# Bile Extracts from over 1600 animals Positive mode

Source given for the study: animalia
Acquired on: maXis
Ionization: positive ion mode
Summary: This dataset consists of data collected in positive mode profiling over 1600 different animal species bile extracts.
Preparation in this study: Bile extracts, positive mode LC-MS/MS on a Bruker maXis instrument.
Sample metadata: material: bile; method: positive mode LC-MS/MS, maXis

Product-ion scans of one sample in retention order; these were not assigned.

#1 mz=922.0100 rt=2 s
921.786(41) 921.880(102) 922.015(999)

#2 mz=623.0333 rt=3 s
393.973(215) 413.978(193) 415.975(123) 455.990(192) 475.994(258) 477.989(399) 540.005(999) 541.013(133)
558.018(373) 623.032(942)

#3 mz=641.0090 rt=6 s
349.212(131) 602.013(999) 617.955(135)

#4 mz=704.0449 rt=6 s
602.001(101) 643.907(97) 644.012(999) 645.013(168) 680.008(49)

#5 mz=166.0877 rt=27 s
97.090(31) 102.994(30) 103.055(641) 104.057(73) 104.091(34) 120.081(999) 121.084(135) 149.037(30)

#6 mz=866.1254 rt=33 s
204.066(62) 245.102(999) 246.103(113) 263.097(60) 277.093(73) 622.039(52) 643.896(62) 644.030(291)
645.023(89) 645.959(74)

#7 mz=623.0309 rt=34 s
331.956(121) 393.971(241) 413.976(134) 415.975(139) 455.990(220) 475.991(200) 477.990(379) 540.008(999)
558.014(343) 623.031(868)

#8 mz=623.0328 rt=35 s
331.958(132) 393.972(203) 413.978(143) 415.975(138) 455.986(169) 475.995(233) 477.991(428) 540.007(999)
558.019(338) 623.032(954)

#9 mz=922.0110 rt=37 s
203.056(64) 288.031(56) 302.087(84) 557.942(55) 677.960(58) 706.994(69) 766.916(55) 922.017(999)

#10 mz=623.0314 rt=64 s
331.955(129) 393.970(265) 413.979(153) 415.974(163) 455.985(187) 475.996(240) 477.989(452) 540.006(999)
558.016(353) 623.031(842)

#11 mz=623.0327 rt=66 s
393.972(326) 413.976(145) 415.973(176) 455.988(211) 475.992(220) 477.990(478) 540.005(999) 541.009(136)
558.017(391) 623.032(912)

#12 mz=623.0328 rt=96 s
351.960(107) 393.971(217) 413.976(126) 415.971(152) 455.986(193) 475.995(229) 477.991(397) 540.007(999)
558.019(371) 623.032(905)

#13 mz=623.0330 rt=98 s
331.952(142) 393.968(226) 413.976(159) 415.975(144) 455.988(155) 475.993(221) 477.990(419) 540.006(999)
558.017(342) 623.031(831)

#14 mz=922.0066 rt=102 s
301.084(183) 303.071(104) 333.112(49) 622.054(58) 677.983(53) 790.025(59) 922.016(999)

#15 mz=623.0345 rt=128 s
331.954(149) 393.970(205) 413.977(162) 415.973(168) 455.989(225) 475.993(263) 477.991(376) 540.005(999)
558.017(386) 623.032(916)

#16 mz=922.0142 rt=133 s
301.073(170) 922.014(999)

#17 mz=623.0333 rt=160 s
331.953(138) 393.973(215) 413.976(191) 415.971(145) 455.987(209) 475.991(246) 477.990(451) 540.006(999)
558.020(330) 623.031(936)

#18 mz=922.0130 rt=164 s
97.033(50) 186.088(56) 301.040(118) 301.075(383) 302.082(179) 303.079(70) 621.990(47) 678.982(48)
785.528(48) 922.008(999)

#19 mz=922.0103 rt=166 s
300.983(50) 301.072(370) 302.072(84) 303.068(53) 347.117(49) 622.039(86) 677.983(48) 789.965(51)
900.912(59) 922.018(999)

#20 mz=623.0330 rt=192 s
331.954(126) 393.971(233) 413.976(162) 415.970(150) 455.985(166) 475.994(239) 477.988(385) 540.006(999)
558.018(341) 623.032(931)

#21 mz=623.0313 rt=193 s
331.952(131) 393.971(307) 413.977(168) 415.971(149) 455.990(223) 475.994(272) 477.991(387) 540.004(999)
558.018(332) 623.031(886)

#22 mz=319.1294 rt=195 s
212.098(207) 213.103(250) 214.105(141) 226.079(283) 229.104(152) 240.094(392) 241.098(999) 255.117(269)
256.100(350) 283.108(150)

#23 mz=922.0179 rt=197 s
112.090(62) 144.101(66) 217.072(61) 257.101(70) 556.185(58) 622.034(64) 675.318(62) 677.994(57)
713.704(66) 922.013(999)

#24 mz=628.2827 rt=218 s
148.007(56) 187.143(49) 198.126(67) 200.170(52) 502.260(49) 608.258(47) 610.228(81) 610.280(124)
625.037(79) 628.284(999)

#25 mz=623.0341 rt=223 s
393.967(193) 413.979(134) 415.972(145) 455.989(211) 475.990(211) 477.990(346) 540.006(999) 541.006(138)
558.018(334) 623.031(902)

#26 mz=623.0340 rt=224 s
331.952(134) 393.971(243) 413.978(138) 415.973(130) 455.989(184) 475.993(241) 477.992(397) 540.007(999)
558.019(346) 623.033(829)

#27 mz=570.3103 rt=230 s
126.023(240) 154.090(173) 208.062(295) 218.037(167) 236.060(999) 238.071(174) 251.181(421) 253.196(283)
269.187(408) 500.277(185)

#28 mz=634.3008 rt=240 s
137.051(71) 263.105(76) 415.309(68) 508.347(133) 577.222(95) 577.254(79) 630.263(72) 632.131(68)
632.271(353) 634.308(999)

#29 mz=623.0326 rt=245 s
393.971(251) 413.978(133) 415.971(153) 455.988(194) 475.992(263) 477.991(373) 540.005(999) 541.011(114)
558.019(300) 623.031(924)

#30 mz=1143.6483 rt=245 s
238.073(323) 518.292(180) 536.302(509) 537.304(153) 554.313(564) 555.319(197) 572.325(999) 573.325(342)
574.338(177) 590.340(150)

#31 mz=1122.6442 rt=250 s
238.076(294) 502.297(510) 503.303(188) 520.307(486) 521.312(205) 538.320(457) 556.329(810) 557.333(265)
574.340(999) 575.346(356)

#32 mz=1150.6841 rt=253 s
238.075(170) 502.298(338) 520.308(353) 521.313(128) 538.319(395) 539.322(142) 556.330(682) 557.333(250)
574.340(999) 575.343(366)

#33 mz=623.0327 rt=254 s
331.953(133) 393.972(229) 413.979(153) 415.973(141) 455.986(213) 475.993(243) 477.989(375) 540.006(999)
558.016(352) 623.031(916)

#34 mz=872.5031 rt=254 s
238.075(923) 471.307(756) 472.311(247) 502.298(312) 520.307(315) 538.317(331) 556.330(314) 574.338(615)
596.323(999) 597.325(366)

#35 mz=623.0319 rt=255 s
331.954(136) 393.970(229) 413.975(138) 415.973(153) 455.987(204) 475.996(243) 477.988(402) 540.005(999)
558.018(319) 623.030(950)

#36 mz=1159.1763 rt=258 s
238.075(365) 471.308(91) 538.319(110) 556.333(161) 574.340(999) 575.342(327) 576.342(113) 596.322(432)
597.328(136) 1044.641(68)

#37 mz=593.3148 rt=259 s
148.005(106) 238.075(245) 242.048(199) 260.057(175) 453.297(310) 471.307(999) 472.310(124) 502.293(105)
524.280(108) 560.302(120)

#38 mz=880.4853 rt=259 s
220.064(145) 238.074(999) 502.299(144) 520.308(125) 538.321(194) 556.330(178) 574.341(441) 575.340(146)
618.304(136) 737.312(90)

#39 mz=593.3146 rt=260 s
148.005(91) 238.076(266) 242.047(195) 260.057(145) 453.296(305) 471.308(999) 472.311(102) 502.300(102)
542.292(106) 560.303(85)

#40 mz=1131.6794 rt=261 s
220.065(107) 238.075(999) 239.078(85) 502.299(129) 520.310(168) 538.318(225) 556.331(340) 557.330(100)
574.338(597) 575.346(222)

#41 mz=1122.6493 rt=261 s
220.065(93) 238.075(999) 239.074(76) 502.297(146) 520.309(158) 538.321(235) 556.330(313) 557.333(81)
574.341(705) 575.344(204)

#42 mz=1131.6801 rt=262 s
238.075(999) 239.077(113) 502.299(146) 520.310(182) 538.319(213) 539.326(104) 556.328(262) 557.334(92)
574.337(536) 575.343(181)

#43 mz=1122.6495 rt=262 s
238.075(999) 239.081(114) 502.293(134) 520.304(135) 538.315(256) 556.332(268) 557.332(100) 574.341(756)
575.350(236) 576.348(106)

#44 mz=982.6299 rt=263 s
220.068(90) 238.076(999) 239.080(132) 240.070(124) 502.291(212) 520.307(141) 522.328(91) 538.309(160)
556.330(193) 574.333(251)

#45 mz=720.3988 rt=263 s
126.022(204) 220.063(202) 238.075(475) 248.095(146) 255.212(293) 379.297(286) 397.308(363) 504.314(999)
505.317(329) 522.327(240)

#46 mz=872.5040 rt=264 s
238.074(983) 471.308(399) 502.292(277) 520.306(281) 556.336(313) 574.338(504) 578.312(196) 596.322(999)
597.325(314) 618.298(183)

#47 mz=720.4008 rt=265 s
126.022(240) 220.067(128) 238.076(395) 250.117(122) 255.213(198) 379.300(313) 397.312(264) 504.312(999)
505.316(381) 522.326(212)

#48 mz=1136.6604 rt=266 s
238.076(601) 502.297(290) 520.307(951) 521.314(378) 538.317(853) 539.320(303) 540.332(244) 556.330(601)
574.340(999) 575.343(390)

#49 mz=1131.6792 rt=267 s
238.075(867) 504.313(869) 520.308(806) 522.321(514) 538.319(805) 540.332(633) 556.329(512) 574.339(999)
575.344(334) 580.327(355)

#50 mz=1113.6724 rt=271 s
238.075(142) 504.314(178) 522.324(239) 538.320(106) 540.334(462) 541.339(141) 556.330(279) 557.333(86)
558.345(999) 559.349(283)

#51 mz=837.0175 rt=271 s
238.076(481) 502.299(125) 504.314(999) 505.316(325) 522.323(647) 523.326(220) 540.335(600) 541.340(226)
558.344(826) 559.350(304)

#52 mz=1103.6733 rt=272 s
238.075(156) 504.314(127) 505.317(43) 522.321(138) 523.327(46) 540.334(220) 541.340(72) 558.345(999)
559.349(370) 560.348(128)

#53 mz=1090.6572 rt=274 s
238.076(553) 397.312(237) 504.314(704) 505.313(211) 522.320(505) 523.329(122) 540.333(530) 541.337(173)
558.344(999) 559.349(278)

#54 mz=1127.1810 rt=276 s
238.076(144) 455.312(145) 504.313(129) 522.325(155) 540.335(215) 558.346(999) 559.349(348) 560.348(107)
580.326(478) 581.331(172)

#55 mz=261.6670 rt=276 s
108.013(161) 109.104(134) 126.023(999) 145.102(354) 147.118(167) 159.119(266) 171.114(105) 173.132(109)
185.136(127) 255.212(293)

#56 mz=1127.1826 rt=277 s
238.074(153) 455.312(96) 504.313(168) 522.324(221) 540.334(261) 558.344(999) 559.349(361) 560.349(115)
580.326(528) 581.330(163)

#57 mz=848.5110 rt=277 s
238.075(345) 455.312(421) 504.312(588) 505.319(212) 522.324(369) 540.334(261) 558.345(437) 562.319(168)
580.327(999) 581.330(323)

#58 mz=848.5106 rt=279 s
238.076(298) 455.312(189) 504.314(650) 505.318(184) 522.324(439) 540.335(240) 558.346(364) 562.319(221)
580.327(999) 581.331(350)

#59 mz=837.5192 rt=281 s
238.075(137) 504.313(915) 505.317(292) 506.315(88) 522.323(999) 523.327(356) 524.327(109) 540.334(227)
541.338(81) 558.344(235)

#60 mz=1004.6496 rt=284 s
238.072(67) 379.300(142) 504.311(999) 505.317(317) 506.316(80) 522.321(807) 523.325(199) 524.322(79)
540.332(91) 558.355(70)

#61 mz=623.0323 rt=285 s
393.970(229) 413.977(153) 415.973(145) 455.988(205) 475.993(219) 477.990(390) 540.005(999) 541.008(134)
558.018(342) 623.032(949)

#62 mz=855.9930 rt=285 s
238.075(137) 504.312(839) 505.316(277) 522.324(870) 523.328(282) 540.340(224) 558.345(175) 562.318(245)
580.328(999) 581.331(267)

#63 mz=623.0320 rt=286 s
393.971(239) 413.978(162) 415.973(156) 455.987(221) 475.994(203) 477.989(395) 540.006(999) 541.006(121)
558.018(327) 623.031(944)

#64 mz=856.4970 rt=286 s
238.075(119) 504.312(747) 505.315(259) 522.323(782) 523.327(302) 540.332(162) 542.257(112) 562.318(299)
580.327(999) 581.331(303)

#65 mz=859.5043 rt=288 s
504.315(529) 505.317(213) 522.325(552) 523.325(231) 540.339(103) 562.315(321) 563.320(106) 580.329(999)
581.331(378) 582.328(107)

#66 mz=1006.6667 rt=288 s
238.076(90) 379.300(140) 504.313(963) 505.314(299) 506.311(86) 522.321(999) 523.328(348) 524.325(82)
540.338(104) 558.344(77)

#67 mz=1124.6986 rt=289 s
504.315(274) 505.318(110) 522.324(999) 523.327(297) 540.334(290) 558.344(521) 559.351(135) 580.327(846)
581.331(260) 1115.691(190)

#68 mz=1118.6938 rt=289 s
238.075(85) 504.313(633) 505.316(222) 522.324(999) 523.327(351) 524.325(111) 540.334(190) 541.339(70)
558.344(212) 559.349(74)

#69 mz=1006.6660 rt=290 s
238.076(84) 379.301(172) 380.298(64) 504.314(964) 505.314(259) 506.309(72) 522.323(999) 523.328(383)
524.319(104) 540.333(100)

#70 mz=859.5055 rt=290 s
504.312(476) 505.316(181) 522.325(557) 523.326(165) 544.304(91) 562.318(348) 563.321(140) 580.328(999)
581.330(410) 582.322(104)

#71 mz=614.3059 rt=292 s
126.023(135) 145.103(180) 159.117(156) 250.109(122) 253.187(126) 379.298(288) 504.313(999) 522.314(232)
558.233(152) 614.301(403)

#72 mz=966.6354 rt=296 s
238.075(42) 379.298(113) 504.313(843) 505.317(271) 506.315(74) 522.324(999) 523.327(323) 524.325(93)
540.335(93) 558.346(57)

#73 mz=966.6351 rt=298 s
379.300(165) 413.302(100) 489.313(85) 504.313(960) 505.316(312) 506.316(102) 522.324(999) 523.329(263)
524.321(88) 540.332(120)

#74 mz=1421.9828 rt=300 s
489.318(853) 490.321(238) 491.326(41) 933.666(40) 934.672(44) 955.649(999) 956.653(617) 957.657(196)
958.659(46)

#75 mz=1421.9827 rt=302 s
487.303(39) 489.318(999) 490.321(273) 491.324(47) 897.647(42) 898.650(48) 955.650(922) 956.653(562)
957.656(183) 958.656(41)

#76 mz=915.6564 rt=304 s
253.195(95) 273.222(145) 283.242(132) 301.253(267) 395.293(999) 396.298(296) 413.304(750) 414.305(225)
431.314(749) 432.318(239)

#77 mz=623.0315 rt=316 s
331.946(135) 393.973(271) 413.980(142) 455.985(225) 475.991(268) 477.990(429) 540.006(999) 541.007(146)
558.016(359) 623.031(950)

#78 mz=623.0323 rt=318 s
393.970(210) 413.976(185) 415.971(169) 455.987(198) 475.994(243) 477.989(370) 540.005(999) 558.018(292)
598.307(198) 623.030(936)

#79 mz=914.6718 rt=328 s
395.293(448) 396.297(134) 413.303(348) 414.307(102) 431.314(542) 432.318(151) 449.324(47) 466.351(174)
467.353(51) 471.306(999)

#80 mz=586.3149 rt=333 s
105.071(18) 109.105(14) 140.069(88) 407.324(16) 471.300(54) 472.309(16) 530.311(17) 550.252(13)
584.309(21) 586.316(999)

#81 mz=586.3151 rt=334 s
130.049(47) 140.069(154) 148.002(28) 178.001(80) 184.080(25) 195.032(31) 471.230(48) 471.305(75)
584.293(26) 586.318(999)

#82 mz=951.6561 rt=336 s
469.290(118) 471.306(999) 472.311(316) 473.321(116) 474.318(34) 489.315(49) 503.334(659) 504.339(175)
505.341(39)

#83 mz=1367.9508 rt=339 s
413.305(44) 466.352(44) 471.307(810) 472.311(229) 897.646(78) 898.649(98) 899.653(44) 919.628(999)
920.631(575) 921.635(185)

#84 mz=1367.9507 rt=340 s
413.303(60) 466.351(62) 471.307(999) 472.311(312) 473.315(52) 897.647(84) 898.648(91) 919.628(879)
920.630(529) 921.639(178)

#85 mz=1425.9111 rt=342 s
471.312(125) 529.265(999) 530.268(259) 531.263(302) 919.626(78) 920.632(83) 977.591(367) 978.590(217)
979.594(192) 980.591(71)

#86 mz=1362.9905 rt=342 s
271.208(47) 413.300(97) 431.316(56) 466.351(196) 471.306(999) 472.314(144) 897.646(157) 898.656(82)
919.628(415) 920.625(111)

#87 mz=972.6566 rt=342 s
184.074(578) 271.207(411) 395.296(798) 413.302(434) 471.310(999) 472.310(342) 506.329(646) 520.323(871)
521.331(364) 522.258(320)

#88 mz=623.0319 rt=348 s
331.950(168) 393.968(241) 413.979(163) 455.989(187) 475.994(244) 477.989(407) 540.004(999) 541.009(162)
558.013(382) 623.030(958)

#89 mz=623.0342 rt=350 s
393.970(291) 413.978(156) 415.978(172) 455.989(210) 475.992(204) 477.987(436) 540.007(999) 541.013(133)
558.018(381) 623.034(927)

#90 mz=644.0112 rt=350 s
122.060(177) 140.073(164) 152.069(147) 188.095(491) 206.101(130) 220.036(112) 339.286(999) 340.289(330)
540.304(111) 558.317(209)

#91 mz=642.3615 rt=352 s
122.060(79) 140.072(93) 152.070(142) 188.090(347) 206.107(123) 220.036(113) 339.287(999) 340.288(244)
540.309(117) 558.315(158)

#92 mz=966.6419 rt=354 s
104.110(266) 349.053(59) 459.249(399) 460.218(41) 460.254(71) 471.292(38) 518.321(999) 519.234(40)
519.322(317) 520.312(73)

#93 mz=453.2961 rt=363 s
175.139(14) 213.164(12) 215.180(21) 255.207(15) 313.274(20) 343.029(15) 381.331(19) 396.286(15)
397.307(26) 453.296(999)

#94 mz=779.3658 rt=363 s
453.297(999) 454.301(312) 455.308(123) 471.315(31)

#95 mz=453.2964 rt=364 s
109.103(48) 135.002(86) 161.091(28) 161.141(36) 171.114(31) 215.184(32) 243.219(30) 435.286(35)
451.266(30) 453.294(999)

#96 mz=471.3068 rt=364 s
184.074(105) 211.156(54) 255.179(52) 255.210(68) 305.219(52) 327.277(111) 329.261(52) 396.291(58)
469.297(85) 471.306(999)

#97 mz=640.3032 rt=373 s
178.055(131) 184.074(263) 188.093(387) 220.039(195) 251.061(116) 294.078(124) 341.304(999) 429.275(113)
560.328(188) 638.290(239)

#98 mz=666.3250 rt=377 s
118.035(209) 134.029(167) 136.043(91) 160.043(623) 176.040(209) 177.036(136) 178.055(999) 251.053(261)
367.321(125) 622.022(362)

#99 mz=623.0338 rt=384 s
393.968(254) 413.976(190) 415.977(104) 455.989(218) 475.993(239) 477.989(436) 540.005(999) 541.005(143)
558.015(280) 623.033(963)

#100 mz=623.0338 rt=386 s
331.960(129) 393.968(257) 415.975(201) 455.985(167) 475.994(182) 477.990(373) 540.004(929) 541.009(116)
558.021(289) 623.034(999)
